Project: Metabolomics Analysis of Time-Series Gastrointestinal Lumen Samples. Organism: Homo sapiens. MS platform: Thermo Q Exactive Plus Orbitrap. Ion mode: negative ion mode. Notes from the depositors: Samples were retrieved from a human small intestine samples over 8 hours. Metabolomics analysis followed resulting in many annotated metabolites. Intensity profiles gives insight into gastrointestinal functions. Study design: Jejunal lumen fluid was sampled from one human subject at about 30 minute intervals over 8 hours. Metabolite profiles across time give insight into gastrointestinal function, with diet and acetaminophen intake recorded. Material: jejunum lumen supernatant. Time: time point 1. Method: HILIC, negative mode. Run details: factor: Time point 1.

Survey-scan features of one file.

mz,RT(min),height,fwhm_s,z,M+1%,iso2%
102.955,10.19,8.3e4,7,-,-,-
65.013,10.19,6.4e4,17,-,-,-
135.047,10.20,2.4e5,1,-,-,-
61.987,10.20,1.0e5,2,-,-,-
102.955,10.21,8.3e4,2,-,-,-
135.047,10.23,2.4e5,2,-,-,-
128.876,10.23,9.2e4,4,-,-,-
146.937,10.23,2.9e5,9,-,-,-
102.947,10.25,1.1e5,3,-,-,-
135.047,10.25,2.4e5,3,-,-,-
126.879,10.25,1.4e5,1,-,-,-
61.987,10.25,1.1e5,4,-,-,-
102.947,10.28,1.2e5,2,-,-,-
126.879,10.28,1.5e5,5,-,-,-
146.937,10.29,3.1e5,3,-,-,-
128.876,10.29,9.1e4,6,-,-,-
61.987,10.30,1.0e5,4,-,-,-
164.956,10.30,5.1e4,15,-,-,-
75.007,10.30,7.9e4,1,-,-,-
102.947,10.31,1.2e5,2,-,-,-
89.023,10.32,3.1e5,15,-,-,-
96.959,10.32,1.7e5,4,-,-,-
102.955,10.32,9.3e4,3,-,-,-
87.007,10.32,7.5e4,20,-,-,-
133.013,10.33,4.7e5,6,1,5,-
162.838,10.33,4.3e5,7,-,-,-
146.937,10.33,3.4e5,3,-,-,-
135.047,10.33,2.1e5,5,-,-,-
165.039,10.35,1.3e5,16,-,-,-
61.987,10.36,9.2e4,2,-,-,-
75.007,10.36,7.8e4,4,-,-,-
133.013,10.36,4.7e5,4,-,-,-
126.879,10.37,1.3e5,3,-,-,-
96.958,10.37,1.2e5,2,-,-,-
102.947,10.37,1.4e5,5,-,-,-
259.043,10.38,1.5e5,13,1,9,-
162.838,10.38,2.9e5,1,-,-,-
75.007,10.38,8.1e4,2,-,-,-
240.910,10.39,5.3e4,16,-,-,-
89.023,10.39,2.9e5,4,-,-,-
162.838,10.40,3.0e5,2,-,-,-
102.955,10.41,9.8e4,9,-,-,-
61.987,10.41,8.2e4,3,-,-,-
146.960,10.42,2.3e5,2,-,-,-
136.908,10.44,2.4e5,2,1,4,-
288.935,10.44,1.2e5,8,-,-,-
102.947,10.45,1.5e5,3,-,-,-
146.937,10.46,3.9e5,6,-,-,-
178.948,10.46,1.9e5,17,-,-,-
176.959,10.46,1.3e5,16,-,-,-
502.858,10.46,1.2e5,11,1,12,-
564.828,10.46,9.3e4,8,1,13,-
92.918,10.46,9.3e4,7,-,-,-
434.870,10.46,3.3e5,10,-,-,-
96.968,10.46,1.7e5,6,-,-,-
136.871,10.46,9.9e4,3,-,-,-
310.856,10.46,6.1e4,80,-,-,-
176.951,10.46,5.9e4,15,-,-,-
146.960,10.47,3.9e5,3,-,-,-
175.958,10.47,3.1e5,16,-,-,-
102.947,10.47,1.6e5,3,1,3,-
308.906,10.47,5.3e4,12,-,-,-
372.900,10.47,1.9e5,24,1,8,-
75.007,10.47,9.0e4,6,-,-,-
61.987,10.49,7.0e4,10,-,-,-
146.960,10.50,3.5e5,8,-,-,-
133.013,10.50,2.1e5,5,1,5,7
294.884,10.50,6.6e4,28,-,-,-
112.984,10.51,4.8e5,2,-,-,-
162.838,10.51,3.3e5,6,-,-,-
136.908,10.51,2.7e5,4,-,-,-
89.023,10.51,2.9e5,8,-,-,-
146.937,10.52,4.6e5,4,-,-,-
174.946,10.52,6.5e4,6,-,-,-
174.912,10.52,5.6e4,5,-,-,-
170.869,10.52,5.2e5,119,-,-,-
126.879,10.52,5.0e5,22,1,3,63
162.838,10.52,4.0e5,6,-,-,-
180.898,10.52,3.6e5,154,-,-,-
172.866,10.52,3.5e5,118,1,4,17
242.942,10.52,2.3e5,60,-,-,-
182.895,10.52,1.2e5,136,-,-,-
136.871,10.52,1.1e5,3,1,8,21
134.874,10.52,9.7e4,20,-,-,-
138.905,10.52,9.0e4,55,-,-,-
98.905,10.52,6.5e4,28,-,-,-
180.861,10.52,6.5e4,57,-,-,-
178.864,10.52,5.1e4,37,-,-,-
112.984,10.53,5.0e5,2,-,-,-
92.919,10.54,7.4e4,1,-,-,-
450.843,10.55,8.9e4,27,-,-,-
136.871,10.57,1.1e5,3,-,-,-
102.955,10.57,7.3e4,8,-,-,-
146.937,10.57,5.0e5,4,-,-,-
78.957,10.58,6.3e4,1,-,-,-
146.937,10.60,5.1e5,2,-,-,-
96.968,10.60,1.7e5,4,-,-,-
75.007,10.60,8.4e4,11,-,-,-
78.957,10.60,5.8e4,2,-,-,-
146.960,10.61,2.4e5,3,-,-,-
136.871,10.61,9.2e4,3,-,-,-
116.024,10.62,6.3e4,9,-,-,-
89.023,10.62,2.6e5,2,-,-,-
146.937,10.64,5.4e5,2,-,-,-
162.838,10.64,3.9e5,3,-,-,-
136.908,10.64,2.3e5,11,-,-,-
102.947,10.64,2.1e5,7,-,-,-
320.885,10.64,2.7e5,69,-,-,-
96.968,10.64,1.6e5,7,-,-,-
116.927,10.65,6.1e4,3,-,-,-
61.987,10.65,7.0e4,5,-,-,-
162.838,10.66,3.7e5,2,-,-,-
89.023,10.66,2.4e5,1,-,-,-
146.960,10.66,2.3e5,6,-,-,-
78.957,10.66,6.7e4,3,-,-,-
98.905,10.67,5.6e4,1,-,-,-
89.023,10.68,2.7e5,2,-,-,-
133.013,10.69,2.7e5,12,-,-,-
78.957,10.70,6.1e4,3,-,-,-
162.838,10.70,4.0e5,2,-,-,-
89.023,10.70,2.5e5,3,-,-,-
75.007,10.71,8.0e4,5,-,-,-
102.947,10.71,2.2e5,2,-,-,-
102.955,10.72,7.3e4,9,-,-,-
162.838,10.72,4.0e5,1,-,-,-
78.957,10.73,6.1e4,2,-,-,-
87.007,10.73,5.8e4,2,-,-,-
102.947,10.74,2.2e5,2,-,-,-
134.874,10.76,7.6e4,3,-,-,-
78.957,10.76,6.5e4,3,-,-,-
98.905,10.76,5.3e4,2,-,-,-
133.013,10.77,2.8e5,4,-,-,-
89.023,10.77,2.7e5,2,-,-,-
87.007,10.77,6.5e4,12,-,-,-
116.024,10.78,7.0e4,15,-,-,-
310.930,10.78,5.2e4,77,-,-,-
162.838,10.78,4.9e5,5,-,-,-
126.879,10.78,3.8e5,13,-,-,-
128.876,10.78,2.5e5,12,-,-,-
136.871,10.78,8.9e4,2,-,-,-
102.955,10.78,6.8e4,5,-,-,-
61.987,10.78,6.9e4,5,-,-,-
133.013,10.80,2.7e5,28,-,-,-
96.968,10.80,1.7e5,6,-,-,-
164.835,10.80,1.7e5,22,-,-,-
146.960,10.81,1.5e5,31,-,-,-
101.023,10.81,5.5e4,7,-,-,-
164.926,10.82,1.1e5,75,-,-,-
78.957,10.83,6.4e4,12,-,-,-
164.835,10.83,1.5e5,6,-,-,-
89.023,10.84,3.0e5,10,-,-,-
61.987,10.85,6.8e4,29,-,-,-
195.050,10.85,9.0e4,43,-,-,-
116.927,10.86,6.2e4,11,-,-,-
96.968,10.87,1.7e5,3,-,-,-
112.984,10.89,5.4e5,10,-,-,-
136.908,10.89,2.1e5,13,-,-,-
134.874,10.89,6.5e4,24,-,-,-
388.873,10.89,5.6e4,78,-,-,-
75.007,10.90,8.3e4,16,-,-,-
102.947,10.91,2.5e5,10,-,-,-
128.876,10.92,2.1e5,3,-,-,-
89.023,10.95,2.9e5,3,-,-,-
102.955,10.95,7.1e4,6,-,-,-
112.984,10.95,5.4e5,4,-,-,-
102.947,10.96,2.5e5,4,-,-,-
116.927,10.97,6.2e4,4,-,-,-
96.968,10.99,1.5e5,4,-,-,-
112.984,10.99,5.3e5,5,-,-,-
102.947,10.99,2.7e5,1,-,-,-
78.957,10.99,5.9e4,2,-,-,-
116.927,11.00,6.2e4,1,-,-,-
102.947,11.02,2.4e5,2,-,-,-
136.908,11.02,1.9e5,13,-,-,-
78.957,11.03,6.0e4,2,-,-,-
128.876,11.03,1.8e5,1,-,-,-
89.023,11.04,2.6e5,10,-,-,-
102.947,11.06,2.6e5,3,-,-,-
102.955,11.07,7.0e4,10,-,-,-
98.905,11.08,5.7e4,30,-,-,-
162.838,11.09,5.3e5,7,-,-,-
126.879,11.10,3.6e5,10,-,-,-
116.024,11.10,7.1e4,49,1,10,-
102.947,11.10,2.6e5,4,-,-,-
75.007,11.10,7.8e4,2,-,-,-
96.968,11.11,1.6e5,7,-,-,-
128.876,11.11,2.1e5,1,-,-,-
75.007,11.12,7.6e4,5,-,-,-
112.984,11.14,5.4e5,3,-,-,-
87.007,11.14,6.4e4,7,-,-,-
128.876,11.15,2.1e5,6,-,-,-
116.927,11.16,6.2e4,16,-,-,-
96.968,11.16,1.6e5,2,-,-,-
78.957,11.16,6.7e4,8,-,-,-
136.871,11.18,7.1e4,39,-,-,-
89.023,11.20,2.9e5,1,-,-,-
112.984,11.21,5.4e5,7,-,-,-
87.007,11.24,6.8e4,10,-,-,-
78.957,11.24,6.1e4,5,-,-,-
102.955,11.25,6.3e4,2,-,-,-
